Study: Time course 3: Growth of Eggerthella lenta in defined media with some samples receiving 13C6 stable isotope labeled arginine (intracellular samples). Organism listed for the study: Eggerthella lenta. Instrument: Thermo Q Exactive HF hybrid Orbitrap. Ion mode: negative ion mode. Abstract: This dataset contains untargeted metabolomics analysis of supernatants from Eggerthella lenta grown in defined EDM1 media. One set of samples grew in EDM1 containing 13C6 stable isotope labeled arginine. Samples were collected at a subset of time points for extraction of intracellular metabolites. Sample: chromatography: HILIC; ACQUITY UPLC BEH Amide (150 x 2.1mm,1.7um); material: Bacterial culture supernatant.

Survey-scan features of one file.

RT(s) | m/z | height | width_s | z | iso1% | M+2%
62 | 174.926 | 7.8e4 | 1 | - | - | -
62 | 228.905 | 7.8e4 | 11 | - | - | -
62 | 136.892 | 7.3e4 | 2 | - | - | -
62 | 211.915 | 6.6e4 | 2 | - | - | -
62 | 89.926 | 6.3e4 | 1 | - | - | -
62 | 101.941 | 6.1e4 | 1 | - | - | -
62 | 145.931 | 5.9e4 | 1 | - | - | -
62 | 220.927 | 5.4e4 | 1 | - | - | -
62 | 206.922 | 5.3e4 | 2 | - | - | -
62 | 257.857 | 4.7e4 | 2 | - | - | -
62 | 165.909 | 4.2e4 | 1 | - | - | -
62 | 165.929 | 3.8e4 | 2 | - | - | -
62 | 171.932 | 3.6e4 | 2 | - | - | -
62 | 385.848 | 2.4e4 | 11 | - | - | -
62 | 175.925 | 1.8e4 | 5 | - | - | -
63 | 334.864 | 8.0e4 | 3 | - | - | -
63 | 222.914 | 8.0e4 | 3 | - | - | -
63 | 324.846 | 7.7e4 | 4 | - | - | -
63 | 188.941 | 7.4e4 | 50 | - | - | -
63 | 87.925 | 6.8e4 | 2 | - | - | -
63 | 61.987 | 6.6e4 | 9 | - | - | -
63 | 104.928 | 6.1e4 | 2 | - | - | -
63 | 91.019 | 5.9e4 | 5 | - | - | -
63 | 149.937 | 5.8e4 | 2 | - | - | -
63 | 204.932 | 5.7e4 | 9 | - | - | -
63 | 383.848 | 5.4e4 | 5 | - | - | -
63 | 88.040 | 5.3e4 | 4 | - | - | -
63 | 178.916 | 5.3e4 | 2 | - | - | -
63 | 182.919 | 5.3e4 | 12 | - | - | -
63 | 61.987 | 5.3e4 | 5 | - | - | -
63 | 239.093 | 4.9e4 | 2 | - | - | -
63 | 355.850 | 4.8e4 | 5 | - | - | -
63 | 212.021 | 4.7e4 | 2 | - | - | -
63 | 184.915 | 4.7e4 | 2 | - | - | -
63 | 379.866 | 4.6e4 | 5 | - | - | -
63 | 172.958 | 4.6e4 | 5 | - | - | -
63 | 360.881 | 4.5e4 | 10 | - | - | -
63 | 205.923 | 4.4e4 | 4 | - | - | -
63 | 273.884 | 4.2e4 | 2 | - | - | -
63 | 114.056 | 4.2e4 | 4 | - | - | -
63 | 372.840 | 3.9e4 | 3 | - | - | -
63 | 246.927 | 3.7e4 | 8 | - | - | -
63 | 215.074 | 3.6e4 | 5 | - | - | -
63 | 320.865 | 3.4e4 | 3 | - | - | -
63 | 319.889 | 3.4e4 | 5 | - | - | -
63 | 196.922 | 3.3e4 | 4 | - | - | -
63 | 223.912 | 3.3e4 | 7 | - | - | -
63 | 274.859 | 3.1e4 | 2 | - | - | -
63 | 219.917 | 3.1e4 | 2 | - | - | -
63 | 86.014 | 3.0e4 | 2 | - | - | -
63 | 150.916 | 2.9e4 | 13 | - | - | -
63 | 193.927 | 2.3e4 | 5 | - | - | -
63 | 161.934 | 2.0e4 | 3 | - | - | -
63 | 158.939 | 1.8e4 | 8 | - | - | -
63 | 307.845 | 1.7e4 | 21 | - | - | -
63 | 112.052 | 1.5e4 | 3 | - | - | -
63 | 348.859 | 8.2e4 | 7 | - | - | -
63 | 365.849 | 6.6e4 | 6 | - | - | -
63 | 188.904 | 4.6e4 | 7 | - | - | -
63 | 108.936 | 3.4e4 | 7 | - | - | -
63 | 484.791 | 1.7e4 | 8 | - | - | -
63 | 323.872 | 1.7e4 | 3 | - | - | -
64 | 459.203 | 6.3e4 | 3 | 1 | 21 | -
64 | 249.922 | 6.2e4 | 10 | 1 | 29 | -
64 | 105.969 | 4.5e4 | 5 | - | - | -
64 | 157.931 | 4.2e4 | 6 | - | - | -
64 | 186.934 | 4.1e4 | 8 | - | - | -
64 | 141.002 | 3.4e4 | 11 | - | - | -
64 | 138.860 | 3.2e4 | 8 | - | - | -
64 | 233.155 | 2.5e4 | 26 | - | - | -
64 | 298.943 | 2.4e4 | 12 | - | - | -
64 | 143.952 | 1.9e4 | 5 | - | - | -
64 | 116.905 | 1.8e4 | 4 | - | - | -
64 | 342.853 | 1.4e4 | 4 | - | - | -
64 | 119.025 | 1.3e4 | 8 | - | - | -
64 | 63.962 | 1.2e4 | 7 | - | - | -
64 | 86.025 | 1.1e4 | 3 | - | - | -
64 | 305.861 | 1.1e4 | 4 | - | - | -
64 | 144.045 | 5.5e4 | 3 | - | - | -
64 | 106.009 | 3.3e4 | 5 | - | - | -
64 | 258.081 | 3.2e4 | 26 | - | - | -
64 | 114.020 | 2.4e4 | 10 | - | - | -
65 | 61.979 | 6.2e4 | 4 | - | - | -
65 | 293.177 | 4.2e4 | 5 | - | - | -
65 | 101.024 | 4.1e4 | 9 | - | - | -
65 | 141.031 | 4.0e4 | 21 | - | - | -
65 | 128.072 | 3.7e4 | 9 | - | - | -
65 | 165.023 | 2.7e4 | 3 | - | - | -
65 | 208.044 | 1.4e4 | 21 | - | - | -
66 | 355.821 | 2.2e4 | 9 | - | - | -
66 | 155.046 | 1.9e4 | 14 | - | - | -
66 | 74.025 | 1.1e4 | 10 | - | - | -
67 | 309.174 | 7.6e4 | 4 | - | - | -
67 | 232.764 | 4.6e4 | 7 | - | - | -
67 | 207.931 | 4.3e4 | 7 | - | - | -
67 | 285.909 | 4.0e4 | 7 | - | - | -
67 | 230.766 | 3.5e4 | 4 | - | - | -
67 | 326.037 | 3.1e4 | 5 | - | - | -
67 | 234.762 | 2.6e4 | 7 | - | - | -
67 | 163.882 | 2.5e4 | 7 | - | - | -
67 | 214.081 | 2.4e4 | 16 | - | - | -
67 | 145.070 | 1.4e4 | 7 | - | - | -
67 | 129.936 | 8.3e4 | 7 | - | - | -
67 | 125.873 | 7.8e4 | 3 | - | - | -
67 | 294.896 | 7.7e4 | 3 | - | - | -
67 | 227.895 | 7.4e4 | 4 | - | - | -
67 | 259.878 | 6.1e4 | 4 | - | - | -
67 | 229.874 | 5.8e4 | 3 | - | - | -
67 | 202.929 | 5.8e4 | 7 | - | - | -
67 | 297.153 | 5.5e4 | 2 | - | - | -
67 | 275.880 | 5.1e4 | 6 | - | - | -
67 | 66.010 | 5.1e4 | 5 | - | - | -
67 | 244.885 | 4.2e4 | 4 | - | - | -
67 | 296.892 | 3.7e4 | 2 | - | - | -
67 | 175.981 | 3.5e4 | 3 | - | - | -
67 | 197.963 | 3.4e4 | 4 | - | - | -
67 | 163.908 | 3.3e4 | 6 | - | - | -
67 | 102.934 | 3.3e4 | 10 | - | - | -
67 | 237.886 | 2.8e4 | 4 | - | - | -
67 | 186.002 | 2.8e4 | 4 | - | - | -
67 | 250.920 | 2.7e4 | 5 | - | - | -
67 | 335.836 | 2.6e4 | 2 | - | - | -
67 | 190.980 | 2.5e4 | 4 | - | - | -
67 | 277.877 | 2.3e4 | 5 | - | - | -
67 | 256.893 | 2.2e4 | 5 | - | - | -
67 | 187.889 | 2.1e4 | 16 | - | - | -
67 | 184.890 | 2.1e4 | 10 | - | - | -
67 | 213.874 | 2.0e4 | 3 | - | - | -
67 | 188.888 | 2.0e4 | 10 | - | - | -
67 | 147.927 | 1.9e4 | 6 | - | - | -
67 | 84.009 | 1.7e4 | 5 | - | - | -
67 | 146.025 | 1.5e4 | 8 | - | - | -
67 | 150.002 | 1.5e4 | 9 | - | - | -
67 | 263.920 | 1.5e4 | 5 | - | - | -
67 | 71.014 | 1.5e4 | 6 | - | - | -
67 | 326.847 | 1.4e4 | 5 | - | - | -
67 | 115.015 | 1.3e4 | 11 | - | - | -
68 | 228.161 | 8.1e4 | 2 | - | - | -
68 | 163.897 | 7.8e4 | 5 | - | - | -
68 | 261.893 | 7.7e4 | 4 | - | - | -
68 | 115.040 | 6.7e4 | 10 | - | - | -
68 | 232.859 | 5.9e4 | 5 | - | - | -
68 | 75.009 | 5.8e4 | 6 | - | - | -
68 | 221.842 | 5.7e4 | 6 | - | - | -
68 | 234.856 | 5.2e4 | 5 | - | - | -
68 | 333.839 | 5.0e4 | 2 | - | - | -
68 | 99.009 | 4.9e4 | 7 | - | - | -
68 | 277.184 | 3.9e4 | 2 | - | - | -
68 | 165.019 | 3.4e4 | 5 | - | - | -
68 | 209.834 | 3.4e4 | 4 | - | - | -
68 | 119.908 | 3.3e4 | 7 | - | - | -
68 | 267.875 | 3.2e4 | 4 | - | - | -
68 | 73.030 | 3.1e4 | 8 | - | - | -
68 | 96.009 | 3.1e4 | 11 | - | - | -
68 | 133.067 | 3.0e4 | 8 | - | - | -
68 | 165.894 | 3.0e4 | 3 | - | - | -
68 | 118.924 | 2.1e4 | 8 | - | - | -
68 | 191.001 | 2.1e4 | 7 | - | - | -
68 | 78.986 | 2.0e4 | 4 | - | - | -
68 | 80.975 | 1.9e4 | 16 | - | - | -
68 | 122.025 | 1.8e4 | 10 | - | - | -
68 | 158.046 | 1.8e4 | 10 | - | - | -
68 | 200.093 | 1.5e4 | 4 | - | - | -
68 | 370.852 | 1.0e4 | 5 | - | - | -
69 | 284.838 | 8.1e4 | 5 | - | - | -
69 | 213.884 | 7.8e4 | 10 | - | - | -
69 | 267.848 | 7.7e4 | 5 | - | - | -
69 | 309.860 | 7.3e4 | 4 | - | - | -
69 | 199.805 | 6.5e4 | 6 | - | - | -
69 | 228.070 | 6.3e4 | 14 | - | - | -
69 | 221.875 | 5.7e4 | 9 | - | - | -
69 | 249.849 | 5.6e4 | 3 | - | - | -
69 | 218.876 | 5.5e4 | 5 | - | - | -
69 | 263.890 | 4.9e4 | 5 | - | - | -
69 | 123.009 | 4.8e4 | 10 | - | - | -
69 | 223.872 | 4.2e4 | 8 | - | - | -
69 | 315.833 | 4.1e4 | 3 | - | - | -
69 | 131.071 | 3.6e4 | 9 | - | - | -
69 | 196.853 | 3.5e4 | 6 | - | - | -
69 | 297.869 | 3.4e4 | 3 | - | - | -
69 | 251.846 | 3.3e4 | 5 | - | - | -
69 | 187.098 | 3.0e4 | 3 | - | - | -
69 | 317.830 | 3.0e4 | 6 | - | - | -
69 | 226.824 | 2.9e4 | 4 | - | - | -
69 | 368.858 | 2.8e4 | 10 | - | - | -
69 | 194.856 | 2.8e4 | 6 | - | - | -
69 | 133.051 | 2.7e4 | 5 | - | - | -
69 | 112.040 | 2.6e4 | 17 | - | - | -
69 | 256.822 | 2.5e4 | 3 | - | - | -
69 | 146.046 | 2.4e4 | 11 | - | - | -
69 | 110.025 | 2.4e4 | 8 | - | - | -
69 | 110.976 | 2.3e4 | 10 | - | - | -
69 | 127.015 | 2.1e4 | 8 | - | - | -
69 | 131.944 | 2.0e4 | 4 | - | - | -
69 | 165.056 | 2.0e4 | 11 | - | - | -
69 | 145.051 | 2.0e4 | 10 | - | - | -
69 | 253.827 | 1.9e4 | 5 | - | - | -
69 | 178.051 | 1.9e4 | 3 | - | - | -
69 | 288.912 | 1.8e4 | 7 | - | - | -
69 | 271.835 | 1.6e4 | 3 | - | - | -
